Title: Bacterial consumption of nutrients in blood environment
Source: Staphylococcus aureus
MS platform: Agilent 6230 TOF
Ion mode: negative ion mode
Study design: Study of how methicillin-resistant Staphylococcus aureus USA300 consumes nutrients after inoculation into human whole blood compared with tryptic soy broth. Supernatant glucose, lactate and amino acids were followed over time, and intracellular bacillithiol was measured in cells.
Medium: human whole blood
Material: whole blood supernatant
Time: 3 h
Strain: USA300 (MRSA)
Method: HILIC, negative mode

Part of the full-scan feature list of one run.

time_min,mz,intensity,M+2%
19.47,444.890,7.8e3,-
19.47,486.868,7.5e3,-
19.47,352.913,6.6e3,-
19.47,532.836,6.1e3,-
19.50,196.950,1.1e4,-
19.50,506.865,8.1e3,-
19.50,354.918,7.9e3,-
19.50,252.938,7.0e3,-
19.50,206.960,6.9e3,-
19.52,1038.001,8.9e3,-
19.52,376.911,8.7e3,-
19.52,436.876,7.0e3,-
19.52,454.863,6.2e3,-
19.54,360.884,6.8e3,-
19.54,258.039,6.2e3,-
19.57,294.947,8.4e3,-
19.57,312.905,7.1e3,-
19.57,374.906,7.0e3,-
19.57,400.900,6.1e3,-
19.60,282.941,1.1e4,-
19.60,262.928,9.4e3,-
19.60,137.007,7.9e3,-
19.60,284.947,7.1e3,-
19.60,474.872,7.0e3,-
19.60,231.954,6.8e3,-
19.60,195.934,6.3e3,-
19.64,175.964,7.7e3,-
19.65,111.862,1.3e4,-
19.67,346.908,1.1e4,-
19.67,398.902,9.0e3,-
19.69,290.933,9.6e3,-
19.69,211.963,8.8e3,-
19.69,175.968,7.0e3,-
19.69,190.930,6.4e3,-
19.70,524.832,6.5e3,-
19.72,456.866,6.2e3,-
19.75,128.975,1.3e4,-
19.75,211.959,9.9e3,-
19.77,472.888,1.1e4,-
19.77,252.935,6.9e3,-
19.77,470.864,6.5e3,-
19.79,356.915,1.0e4,-
19.79,474.879,6.1e3,-
19.80,90.131,1.5e4,-
19.82,362.931,9.3e3,-
19.82,338.901,7.3e3,-
19.82,482.864,6.2e3,-
19.85,498.842,6.6e3,-
19.85,190.933,6.2e3,-
19.87,276.923,7.8e3,-
19.87,258.924,7.4e3,-
19.87,432.869,7.3e3,-
19.87,424.890,6.9e3,-
19.89,486.865,7.2e3,-
19.90,464.846,7.4e3,-
19.90,400.894,6.4e3,-
19.94,1037.996,9.1e3,-
19.94,474.871,6.9e3,-
19.95,360.887,7.0e3,-
19.97,524.828,6.6e3,-
19.97,532.832,6.6e3,-
19.99,452.855,7.2e3,-
20.00,484.871,8.5e3,-
20.00,252.939,7.6e3,-
20.02,362.881,1.5e4,-
20.04,196.953,1.0e4,-
20.04,236.950,7.3e3,-
20.04,338.900,6.5e3,-
20.07,186.972,1.0e4,-
20.07,211.952,7.4e3,-
20.07,460.873,6.8e3,-
20.09,1021.623,1.2e4,-
20.09,490.870,6.7e3,-
20.10,209.958,1.9e4,-
20.10,276.925,7.2e3,-
20.12,398.898,6.7e3,-
20.14,195.937,6.2e3,-
20.15,155.005,3.6e4,-
20.17,209.956,1.8e4,-
20.17,346.903,1.0e4,-
20.17,550.857,8.0e3,-
20.17,206.958,7.7e3,-
20.17,322.923,7.5e3,-
20.17,436.873,6.6e3,-
20.20,175.963,8.1e3,-
20.22,196.949,9.9e3,-
20.22,258.921,8.9e3,-
20.22,1038.014,7.7e3,-
20.22,462.849,6.6e3,-
20.24,466.872,7.8e3,-
20.24,294.892,7.1e3,-
20.25,472.884,9.0e3,-
20.27,352.909,7.4e3,-
20.27,544.836,6.8e3,-
20.29,346.908,1.2e4,-
20.29,470.866,7.4e3,-
20.29,231.955,6.6e3,-
20.30,171.064,7.9e3,-
20.30,113.580,7.2e3,-
20.30,482.859,6.3e3,-
20.34,452.859,7.0e3,-
20.35,368.898,1.3e4,-
20.35,446.877,7.0e3,-
20.35,284.943,6.9e3,-
20.37,460.867,8.3e3,-
20.37,252.934,6.6e3,-
20.37,448.862,6.1e3,-
20.39,128.973,1.5e4,-
20.39,524.831,6.8e3,-
20.39,530.830,6.2e3,-
20.40,306.925,9.1e3,-
20.40,374.909,7.0e3,-
20.42,444.882,6.9e3,-
20.44,294.947,8.0e3,-
20.44,498.841,6.5e3,-
20.45,190.932,6.4e3,-
20.49,111.857,1.3e4,-
20.50,90.133,1.6e4,-
20.50,490.866,6.7e3,-
20.52,155.004,3.4e4,-
20.52,276.921,6.8e3,-
20.57,312.906,7.6e3,-
20.57,454.858,7.0e3,-
20.59,211.960,1.0e4,-
20.59,317.939,6.4e3,-
20.60,284.940,6.8e3,-
20.62,532.829,7.2e3,-
20.62,221.957,6.2e3,-
20.64,354.923,9.0e3,-
20.64,312.910,6.4e3,-
20.65,362.932,8.8e3,-
20.65,352.919,8.2e3,-
20.65,175.963,8.0e3,-
20.65,498.839,6.9e3,-
20.65,276.924,6.7e3,-
20.67,252.936,6.7e3,-
20.69,196.953,1.2e4,-
20.69,374.903,7.5e3,-
20.69,424.883,7.2e3,-
20.69,360.884,6.4e3,-
20.70,212.960,1.2e4,-
20.70,236.948,6.6e3,-
20.72,1021.626,1.1e4,-
20.72,482.863,6.5e3,-
20.74,306.926,9.0e3,-
20.74,354.919,8.2e3,-
20.77,414.886,1.0e4,-
20.77,283.000,7.1e3,-
20.80,490.874,7.8e3,-
20.82,290.937,1.1e4,-
20.82,294.894,8.0e3,-
20.82,360.888,6.6e3,-
20.82,528.842,6.6e3,-
20.82,252.933,6.2e3,-
20.84,500.853,7.4e3,-
20.85,196.948,1.1e4,-
20.87,175.965,7.4e3,-
20.89,444.892,8.2e3,-
20.89,190.933,7.3e3,-
20.90,258.920,8.4e3,-
20.90,388.887,8.4e3,-
20.90,436.877,7.6e3,-
20.90,544.837,6.9e3,-
20.92,506.868,8.1e3,-
20.92,502.848,6.2e3,-
20.94,362.929,9.5e3,-
20.94,550.860,8.3e3,-
20.95,460.870,7.3e3,-
20.97,90.131,1.6e4,-
20.97,128.976,1.4e4,-
21.00,484.873,6.9e3,-
21.04,1022.586,9.2e3,-
21.04,206.959,7.5e3,-
21.05,212.956,1.3e4,-
21.07,90.136,1.5e4,-
21.07,360.883,6.3e3,-
21.10,111.868,1.3e4,-
21.10,484.871,7.3e3,-
21.10,506.860,6.9e3,-
21.14,290.936,1.0e4,-
21.17,322.922,7.8e3,-
21.17,466.870,6.6e3,-
21.17,424.890,6.4e3,-
21.20,544.840,6.7e3,-
21.20,460.866,6.5e3,-
21.22,566.856,8.3e3,-
21.22,352.916,8.0e3,-
21.22,456.864,7.1e3,-
21.22,434.870,6.4e3,-
21.24,205.960,8.5e3,-
21.24,444.889,7.9e3,-
21.25,500.857,7.3e3,-
21.27,212.956,1.4e4,-
21.27,289.945,1.0e4,-
21.27,376.908,1.0e4,-
21.27,1022.541,8.7e3,-
21.27,281.939,7.9e3,-
21.27,236.952,7.1e3,-
21.29,111.858,1.3e4,-
21.29,452.858,6.5e3,-
21.30,362.886,1.5e4,-
21.30,308.922,9.4e3,-
21.30,168.981,8.9e3,-
21.30,258.923,8.3e3,-
21.30,466.876,7.4e3,-
21.30,530.830,6.6e3,-
21.32,250.963,1.2e4,-
21.32,422.853,6.2e3,-
21.35,196.951,1.0e4,-
21.35,175.967,7.7e3,-
21.35,312.908,7.6e3,-
21.39,300.911,1.7e4,-
21.40,352.919,6.9e3,-
21.42,90.133,1.5e4,-
21.42,354.923,8.9e3,-
21.42,444.883,6.9e3,-
21.42,524.826,6.4e3,-
21.44,258.921,8.0e3,-
21.44,462.851,7.4e3,-
21.44,235.032,7.0e3,-
21.44,205.962,6.9e3,-
21.47,338.901,6.8e3,-
21.47,216.020,6.8e3,-
21.47,424.888,6.8e3,-
21.49,128.975,1.5e4,-
21.49,342.994,6.7e3,-
21.49,448.860,6.5e3,-
21.50,294.897,9.5e3,-
21.50,456.866,6.2e3,-
21.52,289.941,9.8e3,-
21.52,122.974,6.7e3,-
21.52,276.927,6.4e3,-
21.55,175.964,7.8e3,-
21.55,276.923,7.4e3,-
21.57,398.903,8.1e3,-
21.57,528.840,6.3e3,-
21.59,346.907,1.2e4,-
21.59,1038.003,1.1e4,-
21.59,211.958,9.7e3,-
21.59,486.863,6.8e3,-
21.60,196.948,1.0e4,-
21.64,313.929,9.6e3,-
21.64,281.005,8.5e3,-
21.64,444.889,8.4e3,-
21.64,234.915,7.7e3,-
21.64,374.907,7.6e3,-
21.64,474.870,7.0e3,-
21.64,360.884,6.3e3,-
21.64,590.805,6.3e3,-
21.64,190.935,6.2e3,-
21.64,342.989,6.2e3,-
21.65,294.893,8.1e3,-
21.65,446.880,7.0e3,-
21.65,500.852,6.7e3,-
21.67,90.128,1.6e4,-
21.69,388.885,9.4e3,-
21.69,252.937,7.6e3,-
21.69,454.860,6.8e3,-
21.72,362.934,9.1e3,-
21.72,234.918,8.5e3,-
21.72,484.868,7.8e3,-
21.72,318.929,6.1e3,-
21.74,354.921,8.9e3,-
21.74,175.966,7.2e3,-
21.77,352.917,7.5e3,-
21.79,206.958,7.4e3,-
21.80,474.878,6.9e3,-
21.82,362.887,1.6e4,-
21.84,155.006,3.5e4,-
21.85,212.958,1.4e4,-
21.87,90.131,1.6e4,-
21.87,472.889,1.2e4,-
21.87,290.936,1.1e4,-
21.89,205.959,6.9e3,-
21.89,544.837,6.3e3,-
21.90,368.899,1.3e4,-
21.90,294.946,9.1e3,-
21.90,360.884,7.1e3,-
21.90,490.865,6.7e3,-
21.92,276.927,6.5e3,-
21.94,289.943,1.0e4,-
21.97,209.953,2.0e4,-
21.97,352.917,8.2e3,-
21.97,506.866,7.7e3,-
22.00,362.933,8.6e3,-
22.00,190.931,6.6e3,-
22.02,276.923,7.0e3,-
22.02,490.873,6.7e3,-
22.03,168.980,9.4e3,-
22.03,312.909,7.4e3,-
22.05,474.873,6.3e3,-
22.08,128.974,1.4e4,-
22.08,522.833,8.2e3,-
22.08,195.940,7.0e3,-
22.08,456.871,6.7e3,-
22.08,530.830,6.4e3,-
22.08,482.862,6.2e3,-
22.12,490.866,6.5e3,-
22.12,452.862,6.2e3,-
22.12,544.835,6.2e3,-
22.13,90.133,1.5e4,-
22.13,175.963,8.4e3,-
22.15,436.876,7.2e3,-
22.15,446.883,6.9e3,-
22.17,424.892,6.4e3,-
22.18,234.917,8.8e3,-
22.18,236.948,7.2e3,-
22.20,346.911,1.1e4,-
22.22,366.920,2.1e4,-
22.22,656.880,9.7e3,-
22.22,500.850,6.6e3,-
22.23,285.055,6.3e3,-
22.30,490.871,6.9e3,-
22.30,590.803,6.5e3,-
22.32,196.952,1.1e4,-
22.32,289.939,8.8e3,-
22.35,212.954,1.3e4,-
22.35,532.825,6.4e3,-
22.35,252.937,6.4e3,-
22.37,236.950,6.6e3,-
22.38,352.914,7.9e3,-
22.38,470.866,6.9e3,-
22.38,456.869,6.8e3,-
22.38,452.860,6.6e3,-
22.40,90.127,1.6e4,-
22.40,1038.001,9.0e3,-
22.40,294.893,7.1e3,-
22.42,205.961,7.4e3,-
22.42,195.935,7.2e3,-
22.43,111.859,1.3e4,-
22.43,338.901,6.8e3,-
22.47,354.922,8.4e3,-
22.47,532.832,7.2e3,-
22.47,524.832,6.4e3,-
22.50,454.858,6.7e3,-
22.52,360.885,7.1e3,-
22.52,252.933,6.7e3,-
22.53,462.848,6.8e3,-
22.55,508.856,6.1e3,-
22.57,422.854,6.2e3,-
22.60,1022.583,9.0e3,-
22.60,566.852,7.4e3,-
22.60,284.943,7.3e3,-
22.60,466.867,6.4e3,-
22.63,362.882,1.7e4,-
22.63,196.952,8.9e3,-
22.63,550.860,8.9e3,-
22.63,354.919,7.8e3,-
22.63,466.873,7.5e3,-
22.63,175.966,7.4e3,-
22.63,464.846,6.9e3,-
22.63,474.871,6.5e3,-
22.65,1037.993,8.9e3,-
22.67,444.891,1.0e4,-
22.67,506.873,8.3e3,-
22.68,460.863,6.3e3,-
22.70,196.946,1.2e4,-
22.72,155.007,3.0e4,-
22.72,522.833,8.1e3,-
22.73,484.866,7.1e3,-
22.73,276.922,7.0e3,-
22.73,582.844,6.3e3,-
22.75,236.950,8.1e3,-
22.75,374.906,7.6e3,-
22.75,422.861,6.8e3,-
22.75,464.845,6.6e3,-
22.75,474.873,6.3e3,-
22.77,500.853,7.9e3,-
22.77,452.856,6.5e3,-
22.77,443.898,6.1e3,-
22.78,428.899,1.2e4,-
22.78,490.874,6.9e3,-
22.78,528.841,6.8e3,-
22.78,508.859,6.2e3,-
22.80,209.933,1.7e4,-
22.80,432.869,8.4e3,-
22.82,155.004,3.2e4,-
22.82,290.933,9.8e3,-
22.82,338.902,6.5e3,-
22.82,514.857,6.3e3,-
22.83,1038.005,7.8e3,-
22.83,448.860,6.6e3,-
22.85,362.932,1.1e4,-
22.85,294.921,7.6e3,-
22.85,470.867,6.4e3,-
22.87,290.936,1.1e4,-
22.87,211.956,9.8e3,-
22.88,352.917,8.4e3,-
22.88,354.922,8.1e3,-
22.88,482.861,6.9e3,-
22.90,294.947,7.2e3,-
22.90,294.894,6.9e3,-
22.92,209.955,1.8e4,-
22.92,128.975,1.6e4,-
22.93,155.007,3.1e4,-
22.93,212.959,1.5e4,-
22.93,196.953,1.0e4,-
22.95,137.007,8.3e3,-
23.00,209.958,2.0e4,-
23.02,318.929,6.2e3,-
